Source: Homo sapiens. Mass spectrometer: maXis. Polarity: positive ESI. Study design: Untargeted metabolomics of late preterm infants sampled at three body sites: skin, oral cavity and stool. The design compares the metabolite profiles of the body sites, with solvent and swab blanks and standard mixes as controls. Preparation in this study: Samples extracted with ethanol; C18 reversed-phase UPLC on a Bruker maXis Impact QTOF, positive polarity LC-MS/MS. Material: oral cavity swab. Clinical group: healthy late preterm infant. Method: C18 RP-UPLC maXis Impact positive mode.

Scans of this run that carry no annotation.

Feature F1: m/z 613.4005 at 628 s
174.073 94
232.114 114
249.064 93
307.104 93
539.270 107
563.375 98
609.750 494
610.082 999
610.419 644
610.750 170

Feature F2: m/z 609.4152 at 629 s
117.092 42
174.072 76
203.092 42
232.113 37
380.246 47
389.250 72
447.294 64
505.337 48
563.376 52
609.415 999

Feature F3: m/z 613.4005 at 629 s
174.071 145
203.093 135
232.114 97
247.046 102
249.061 145
307.104 107
609.748 473
610.083 999
610.416 605
610.750 184

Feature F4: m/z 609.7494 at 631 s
117.091 38
174.071 48
203.094 42
232.114 57
389.252 58
447.295 67
496.331 33
505.332 52
563.377 62
609.749 999

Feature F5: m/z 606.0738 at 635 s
174.071 777
203.092 578
232.110 487
380.247 444
389.248 637
438.289 528
438.791 623
447.291 999
505.335 698
563.374 675

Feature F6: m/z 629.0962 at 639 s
117.090 56
174.071 56
175.136 54
389.252 55
409.268 52
447.293 111
505.336 74
563.376 75
621.419 95
629.097 999

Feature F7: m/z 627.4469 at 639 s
174.073 60
389.253 79
438.294 59
447.292 115
505.335 60
542.010 77
563.376 59
621.417 62
624.034 999
625.034 130

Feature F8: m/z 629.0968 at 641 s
232.114 43
249.063 46
389.250 64
409.268 43
438.287 47
447.294 78
505.333 59
563.377 50
621.419 94
629.097 999

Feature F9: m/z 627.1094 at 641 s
389.251 107
409.269 65
447.290 124
505.334 87
542.010 74
563.379 75
621.421 95
623.031 84
624.033 999
625.042 84

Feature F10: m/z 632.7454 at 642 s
174.071 135
209.032 93
232.113 87
505.336 84
563.375 80
621.421 94
629.096 487
629.431 999
629.763 551
630.102 189

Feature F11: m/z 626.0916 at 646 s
447.291 28
477.989 23
478.991 29
505.335 23
540.006 30
541.010 93
559.019 38
622.030 105
623.032 999
624.035 208

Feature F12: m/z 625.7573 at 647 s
393.971 42
475.995 40
477.989 63
478.991 35
540.006 139
541.010 77
558.017 50
622.029 878
623.033 999
624.034 171
